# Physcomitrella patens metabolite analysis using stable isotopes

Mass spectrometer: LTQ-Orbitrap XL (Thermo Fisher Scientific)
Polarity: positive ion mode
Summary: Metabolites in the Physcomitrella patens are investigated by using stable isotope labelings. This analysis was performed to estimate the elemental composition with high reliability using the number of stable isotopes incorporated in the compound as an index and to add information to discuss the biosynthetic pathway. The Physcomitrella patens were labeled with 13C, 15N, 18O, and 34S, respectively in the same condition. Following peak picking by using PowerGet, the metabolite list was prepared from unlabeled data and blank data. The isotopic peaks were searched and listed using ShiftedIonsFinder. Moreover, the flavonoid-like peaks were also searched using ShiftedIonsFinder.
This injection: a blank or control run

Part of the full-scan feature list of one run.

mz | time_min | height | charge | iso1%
195.083 | 21.97 | 8.5e3 | - | -
359.058 | 21.97 | 4.7e3 | - | -
578.359 | 21.97 | 3.9e3 | - | -
200.991 | 21.97 | 3.3e3 | - | -
402.119 | 22.02 | 4.7e3 | - | -
276.217 | 22.02 | 4.2e3 | - | -
224.149 | 22.02 | 3.1e3 | - | -
110.522 | 22.06 | 4.3e3 | - | -
290.160 | 22.23 | 1.5e4 | - | -
934.291 | 22.23 | 5.1e3 | - | -
325.009 | 22.23 | 4.4e3 | - | -
179.064 | 22.28 | 6.5e3 | - | -
273.133 | 22.28 | 5.0e3 | - | -
212.118 | 22.28 | 4.7e3 | - | -
158.096 | 22.28 | 3.2e3 | - | -
248.149 | 22.28 | 3.1e3 | - | -
276.180 | 22.32 | 9.7e3 | - | -
195.083 | 22.32 | 9.5e3 | - | -
460.275 | 22.36 | 6.7e3 | - | -
152.017 | 22.36 | 5.3e3 | - | -
110.008 | 22.36 | 3.3e3 | - | -
392.373 | 22.45 | 3.9e3 | - | -
758.222 | 22.49 | 5.3e3 | 1 | 54
328.915 | 22.49 | 3.3e3 | - | -
350.326 | 22.49 | 3.2e3 | - | -
184.003 | 22.53 | 1.0e4 | - | -
200.978 | 22.58 | 4.8e3 | - | -
292.212 | 22.62 | 8.8e3 | - | -
240.123 | 22.62 | 8.2e3 | - | -
197.980 | 22.66 | 6.0e3 | - | -
265.167 | 22.66 | 4.0e3 | - | -
239.983 | 22.66 | 3.8e3 | - | -
327.008 | 22.66 | 3.1e3 | - | -
142.961 | 22.66 | 3.1e3 | - | -
195.083 | 22.70 | 7.2e3 | - | -
230.985 | 22.75 | 8.2e3 | - | -
268.061 | 22.75 | 5.3e3 | - | -
291.975 | 22.75 | 5.3e3 | - | -
169.086 | 22.75 | 5.3e3 | - | -
304.017 | 22.75 | 4.5e3 | - | -
249.970 | 22.75 | 3.9e3 | - | -
209.048 | 22.79 | 1.7e4 | - | -
204.026 | 22.79 | 1.5e4 | - | -
832.240 | 22.79 | 1.1e4 | - | -
283.043 | 22.79 | 6.1e3 | - | -
450.288 | 22.79 | 5.9e3 | - | -
198.081 | 22.79 | 5.2e3 | - | -
834.237 | 22.79 | 4.9e3 | - | -
289.237 | 22.79 | 4.5e3 | - | -
217.956 | 22.79 | 4.0e3 | - | -
178.027 | 22.79 | 3.5e3 | - | -
278.196 | 22.83 | 3.9e3 | - | -
390.248 | 22.88 | 1.2e4 | - | -
223.067 | 22.92 | 3.8e3 | - | -
195.090 | 22.96 | 9.8e3 | - | -
278.160 | 23.00 | 5.8e3 | - | -
159.962 | 23.00 | 3.3e3 | - | -
175.090 | 23.05 | 3.3e3 | - | -
320.170 | 23.09 | 4.7e3 | - | -
394.207 | 23.13 | 7.8e3 | - | -
366.176 | 23.13 | 5.2e3 | - | -
342.300 | 23.13 | 4.2e3 | - | -
935.291 | 23.13 | 4.0e3 | - | -
171.993 | 23.13 | 3.7e3 | - | -
260.149 | 23.13 | 3.2e3 | - | -
336.238 | 23.18 | 1.1e4 | - | -
152.017 | 23.18 | 4.5e3 | - | -
195.149 | 23.22 | 1.4e4 | - | -
419.087 | 23.22 | 3.7e3 | - | -
578.573 | 23.22 | 3.4e3 | - | -
292.175 | 23.22 | 3.2e3 | - | -
195.095 | 23.43 | 4.4e3 | - | -
158.096 | 23.47 | 3.3e3 | - | -
578.650 | 23.47 | 3.2e3 | - | -
227.128 | 23.52 | 5.3e3 | - | -
116.524 | 23.52 | 3.9e3 | - | -
320.243 | 23.52 | 3.2e3 | - | -
142.961 | 23.52 | 3.2e3 | - | -
228.196 | 23.56 | 4.7e3 | - | -
306.227 | 23.60 | 1.1e4 | - | -
378.248 | 23.60 | 9.6e3 | 1 | 20
152.017 | 23.60 | 4.4e3 | - | -
190.995 | 23.64 | 3.4e3 | - | -
223.067 | 23.69 | 7.4e3 | - | -
365.236 | 23.69 | 6.3e3 | - | -
436.290 | 23.73 | 3.3e3 | - | -
155.106 | 23.77 | 8.3e3 | - | -
235.201 | 23.81 | 4.4e3 | - | -
334.186 | 23.90 | 5.9e3 | - | -
200.978 | 23.90 | 3.7e3 | - | -
316.175 | 23.90 | 3.4e3 | - | -
109.022 | 23.90 | 3.3e3 | - | -
266.160 | 23.94 | 4.1e3 | - | -
205.086 | 23.94 | 3.1e3 | - | -
233.983 | 23.98 | 3.5e3 | - | -
430.243 | 24.02 | 1.5e4 | - | -
434.274 | 24.02 | 1.5e4 | 1 | 31
195.090 | 24.02 | 1.1e4 | - | -
410.301 | 24.02 | 7.3e3 | - | -
223.059 | 24.02 | 6.2e3 | - | -
110.008 | 24.02 | 4.4e3 | - | -
258.170 | 24.07 | 1.0e4 | - | -
213.112 | 24.07 | 4.0e3 | - | -
376.196 | 24.07 | 3.7e3 | - | -
188.631 | 24.07 | 3.2e3 | - | -
110.522 | 24.11 | 5.4e3 | - | -
198.907 | 24.11 | 4.8e3 | - | -
296.206 | 24.11 | 4.3e3 | - | -
182.981 | 24.11 | 3.3e3 | - | -
279.093 | 24.11 | 3.1e3 | - | -
195.092 | 24.15 | 8.9e3 | - | -
294.227 | 24.15 | 6.2e3 | - | -
418.280 | 24.15 | 3.1e3 | - | -
336.201 | 24.19 | 5.6e3 | - | -
578.535 | 24.19 | 4.1e3 | - | -
907.259 | 24.23 | 4.0e3 | - | -
322.259 | 24.27 | 4.6e3 | - | -
336.004 | 24.27 | 3.2e3 | - | -
152.017 | 24.36 | 5.6e3 | - | -
299.912 | 24.36 | 3.4e3 | - | -
786.253 | 24.40 | 3.8e3 | - | -
276.144 | 24.44 | 3.5e3 | - | -
195.075 | 24.44 | 3.2e3 | - | -
288.180 | 24.48 | 1.3e4 | 1 | 23
324.201 | 24.48 | 4.8e3 | - | -
195.083 | 24.53 | 6.5e3 | - | -
109.022 | 24.53 | 3.4e3 | - | -
860.272 | 24.57 | 8.3e3 | - | -
290.232 | 24.57 | 7.3e3 | - | -
350.253 | 24.57 | 6.5e3 | - | -
314.196 | 24.57 | 5.5e3 | - | -
198.081 | 24.57 | 5.2e3 | - | -
353.236 | 24.65 | 6.7e3 | - | -
271.154 | 24.65 | 3.3e3 | - | -
260.185 | 24.73 | 6.2e3 | - | -
394.243 | 24.73 | 4.6e3 | - | -
308.206 | 24.77 | 1.4e4 | - | -
188.633 | 24.77 | 4.1e3 | - | -
190.995 | 24.77 | 3.8e3 | - | -
188.636 | 24.77 | 3.7e3 | - | -
578.701 | 24.77 | 3.7e3 | - | -
188.645 | 24.77 | 3.2e3 | - | -
237.185 | 24.81 | 3.2e3 | - | -
835.238 | 24.85 | 3.9e3 | - | -
436.290 | 24.85 | 3.8e3 | - | -
352.269 | 24.85 | 3.5e3 | - | -
182.982 | 24.85 | 3.4e3 | - | -
448.272 | 24.90 | 7.7e3 | - | -
380.228 | 24.90 | 7.6e3 | - | -
195.084 | 24.94 | 1.5e4 | - | -
286.201 | 24.98 | 3.3e3 | - | -
328.212 | 24.98 | 3.1e3 | - | -
310.222 | 25.15 | 6.1e3 | - | -
110.521 | 25.15 | 5.5e3 | - | -
394.306 | 25.19 | 7.6e3 | - | -
266.196 | 25.19 | 7.3e3 | - | -
195.092 | 25.19 | 6.9e3 | - | -
578.622 | 25.19 | 3.3e3 | - | -
316.212 | 25.23 | 1.1e4 | - | -
364.269 | 25.23 | 6.7e3 | - | -
130.521 | 25.23 | 3.2e3 | - | -
388.317 | 25.27 | 8.5e3 | - | -
227.164 | 25.27 | 6.9e3 | - | -
343.259 | 25.27 | 6.5e3 | - | -
128.107 | 25.27 | 3.8e3 | - | -
266.159 | 25.27 | 3.7e3 | - | -
327.008 | 25.27 | 3.5e3 | - | -
142.961 | 25.27 | 3.3e3 | - | -
223.067 | 25.31 | 1.2e4 | - | -
290.232 | 25.31 | 7.2e3 | - | -
324.238 | 25.31 | 5.7e3 | - | -
196.909 | 25.31 | 5.1e3 | - | -
287.149 | 25.31 | 3.2e3 | - | -
195.090 | 25.39 | 1.2e4 | - | -
422.274 | 25.39 | 7.9e3 | - | -
152.017 | 25.39 | 4.8e3 | - | -
342.191 | 25.39 | 3.2e3 | - | -
366.248 | 25.44 | 9.2e3 | - | -
109.022 | 25.44 | 3.3e3 | - | -
321.166 | 25.48 | 4.4e3 | - | -
110.521 | 25.48 | 4.2e3 | - | -
460.034 | 25.60 | 6.7e3 | - | -
159.963 | 25.60 | 3.3e3 | - | -
190.995 | 25.64 | 5.4e3 | - | -
228.159 | 25.64 | 3.8e3 | - | -
329.005 | 25.64 | 3.4e3 | - | -
195.090 | 25.68 | 1.1e4 | - | -
255.243 | 25.68 | 4.5e3 | - | -
333.210 | 25.68 | 3.9e3 | - | -
223.059 | 25.72 | 5.9e3 | - | -
195.095 | 25.72 | 4.5e3 | - | -
269.174 | 25.72 | 3.4e3 | - | -
223.072 | 25.72 | 3.2e3 | - | -
431.080 | 25.76 | 8.9e3 | 1 | 21
238.165 | 25.76 | 4.2e3 | - | -
286.165 | 25.76 | 3.9e3 | - | -
237.169 | 25.76 | 3.6e3 | - | -
300.253 | 25.76 | 3.5e3 | - | -
224.011 | 25.76 | 3.4e3 | - | -
188.631 | 25.80 | 3.4e3 | - | -
